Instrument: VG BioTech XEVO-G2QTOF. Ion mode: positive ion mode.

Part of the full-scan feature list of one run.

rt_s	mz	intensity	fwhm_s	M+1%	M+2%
189	264.123	6.2e2	3	-	-
189	710.186	4.5e2	1	-	-
189	594.266	4.4e2	2	-	-
189	613.168	3.9e2	3	-	-
189	757.217	6.6e2	2	-	-
189	517.149	3.8e2	2	-	-
189	579.273	6.7e2	2	-	-
189	597.178	5.0e2	0	-	-
190	158.960	6.4e2	3	-	-
190	165.039	5.3e2	1	-	-
190	175.148	5.0e2	2	-	-
190	499.195	3.9e2	1	-	-
190	594.253	1.1e3	3	35	-
190	402.185	7.7e2	3	-	-
190	207.138	1.1e3	2	-	-
190	133.064	8.3e2	2	-	-
190	449.105	9.3e2	3	23	-
190	535.146	7.8e2	1	-	-
190	310.148	4.5e2	2	-	-
190	710.206	6.1e2	2	-	-
190	357.107	5.3e2	1	-	-
190	147.043	4.9e2	3	-	-
190	110.018	3.7e2	2	-	-
191	709.182	8.1e2	3	-	-
191	303.102	6.8e2	2	-	-
191	343.083	5.1e2	1	-	-
191	535.146	6.6e2	3	-	-
191	517.136	4.4e2	1	-	-
191	594.243	6.3e2	1	-	-
191	578.270	6.6e2	1	-	-
191	227.167	5.0e2	4	-	-
191	219.100	4.3e2	1	-	-
191	325.075	8.6e2	1	-	-
191	135.043	5.1e2	1	-	-
191	707.194	4.0e2	2	-	-
191	207.135	1.0e3	1	-	-
191	209.152	7.8e2	3	-	-
191	337.087	4.8e2	1	-	-
191	641.185	1.0e3	1	-	-
191	353.092	8.6e2	2	-	-
192	443.225	5.0e2	1	-	-
192	182.984	3.9e2	2	-	-
192	691.188	4.7e2	1	-	-
192	369.115	5.0e2	1	-	-
192	612.172	4.5e2	1	-	-
192	399.128	4.1e2	2	-	-
192	343.083	5.4e2	1	30	-
192	209.116	4.8e2	2	-	-
192	177.051	4.5e2	1	-	-
192	443.214	4.5e2	1	-	-
192	221.123	4.0e2	1	-	-
192	595.261	4.3e2	1	-	-
192	110.020	4.3e2	2	-	-
192	369.108	4.1e2	1	-	-
193	387.211	4.7e2	0	-	-
193	141.959	4.1e2	1	-	-
193	578.259	5.5e2	2	-	-
193	110.019	4.5e2	6	-	-
193	399.134	4.0e2	1	-	-
193	177.055	5.3e2	2	-	-
193	479.118	4.7e2	1	-	-
193	707.187	3.8e2	1	-	-
193	685.239	4.5e2	3	-	-
193	517.139	4.3e2	2	-	-
193	595.251	4.2e2	1	-	-
193	691.200	3.9e2	3	-	-
193	440.146	3.7e2	2	-	-
193	675.190	3.7e2	1	-	-
193	251.090	8.6e2	1	-	-
193	229.155	4.0e2	2	-	-
193	369.116	1.0e3	1	-	-
193	209.157	4.6e2	2	-	-
193	209.119	4.0e2	1	-	-
193	443.228	4.8e2	1	-	-
194	251.092	9.7e2	2	-	-
194	642.188	4.8e2	0	-	-
194	594.252	7.3e2	1	-	-
194	353.089	4.5e2	1	-	-
194	684.250	4.3e2	1	-	-
194	311.171	1.1e3	2	-	-
194	158.961	9.2e2	9	-	-
194	189.127	6.8e2	2	22	-
194	147.116	3.8e2	2	-	-
194	227.162	3.8e2	3	-	-
195	709.203	7.1e2	2	-	-
195	456.067	4.0e2	1	-	-
195	675.188	3.9e2	2	-	-
195	311.166	9.5e2	1	-	-
195	130.966	4.1e2	6	-	-
195	388.198	5.4e2	2	-	-
195	709.177	5.0e2	2	28	-
195	369.117	9.2e2	3	-	-
195	164.045	4.3e2	1	-	-
195	481.160	4.1e2	2	-	-
195	259.080	3.8e2	2	-	-
196	208.143	3.6e2	1	-	-
196	353.086	4.3e2	1	-	-
196	295.103	8.7e2	2	-	-
196	456.071	6.1e2	2	-	-
197	535.145	4.1e2	2	-	-
197	448.226	8.4e2	1	-	-
197	478.153	5.7e2	2	-	-
197	145.050	4.9e2	2	-	-
197	709.193	6.8e2	1	-	-
197	707.183	5.1e2	1	30	-
197	209.158	4.7e2	1	-	-
197	127.040	3.7e2	2	-	-
197	326.154	4.7e2	1	-	-
197	326.142	7.2e2	2	-	-
197	487.189	4.4e2	0	-	-
198	423.180	8.9e2	1	-	-
198	441.126	5.8e2	1	37	-
198	441.108	4.4e2	1	-	-
198	206.078	4.1e2	1	-	-
198	164.045	4.0e2	1	-	-
198	261.092	3.9e2	1	-	-
198	405.165	4.8e2	1	-	-
198	295.111	3.6e2	1	-	-
198	709.208	3.7e2	1	-	-
198	369.111	4.0e2	1	-	-
198	182.082	5.2e2	2	-	-
198	155.070	8.4e2	3	-	-
198	594.256	4.7e2	3	-	-
198	537.207	6.5e2	2	-	-
199	709.195	5.0e2	1	-	-
199	355.089	4.3e2	1	-	-
199	448.215	4.3e2	0	-	-
199	195.066	5.1e2	2	-	-
199	163.111	5.3e2	1	-	-
199	537.220	4.1e2	2	-	-
199	397.091	3.6e2	1	-	-
199	359.173	4.1e2	1	-	-
199	478.154	4.1e2	1	-	-
199	198.080	3.8e2	1	-	-
199	343.176	7.3e2	2	-	-
199	202.049	6.2e2	2	-	-
199	425.074	4.8e2	1	-	-
200	133.064	1.1e3	3	15	-
200	163.108	4.0e2	1	-	-
200	709.209	3.7e2	3	-	-
200	163.075	7.7e2	3	-	-
200	147.045	5.1e2	2	-	-
200	209.120	4.7e2	1	-	-
200	387.124	3.8e2	2	-	-
200	355.099	9.8e2	2	-	-
200	163.112	5.1e2	3	-	-
200	162.063	8.3e2	3	-	-
200	224.073	6.0e2	1	-	-
200	343.172	4.8e2	1	-	-
200	209.077	4.1e2	3	-	-
200	432.182	4.0e2	1	-	-
200	693.232	3.8e2	1	-	-
200	425.082	9.9e2	2	-	-
200	175.038	8.9e2	2	-	-
200	355.105	8.8e2	2	-	-
200	209.149	5.0e2	1	-	-
200	425.090	7.7e2	2	-	-
200	209.072	6.1e2	1	-	-
200	175.083	4.4e2	1	-	-
200	694.231	6.1e2	1	-	-
201	386.121	5.6e2	2	-	-
201	209.114	4.9e2	1	-	-
201	481.175	8.3e2	2	-	-
201	262.088	4.7e2	1	-	-
201	695.214	4.4e2	1	-	-
201	224.064	5.8e2	2	-	-
201	693.191	5.2e2	1	-	-
201	694.204	4.7e2	1	-	-
201	595.185	6.7e2	1	-	-
201	697.175	4.5e2	1	-	-
201	128.948	3.6e2	1	-	-
201	178.058	4.7e2	1	-	-
201	179.105	3.8e2	1	-	-
201	175.086	5.2e2	4	-	-
201	579.267	6.5e2	3	-	-
201	262.093	3.8e2	1	-	-
201	422.239	3.6e2	1	-	-
201	693.212	1.0e3	1	-	-
201	226.081	6.3e2	1	-	-
201	243.077	3.7e2	1	-	-
202	343.183	3.8e2	1	-	-
202	176.150	5.1e2	1	-	-
202	202.049	3.8e2	1	-	-
202	481.183	7.2e2	1	-	-
202	157.078	4.8e2	1	-	-
202	203.079	4.7e2	1	-	-
202	197.117	9.8e2	3	-	-
202	209.118	4.5e2	1	-	-
202	470.154	9.2e2	1	-	-
202	179.104	3.8e2	1	-	-
202	157.075	6.0e2	3	-	-
202	133.101	4.2e2	3	-	-
202	470.665	4.6e2	1	78	-
203	648.210	5.1e2	2	-	-
203	193.089	4.4e2	1	-	-
203	659.172	1.0e3	2	-	-
203	449.039	1.0e3	4	-	-
203	207.137	7.0e2	1	-	-
203	365.135	5.9e2	1	-	-
203	175.060	5.3e2	3	-	-
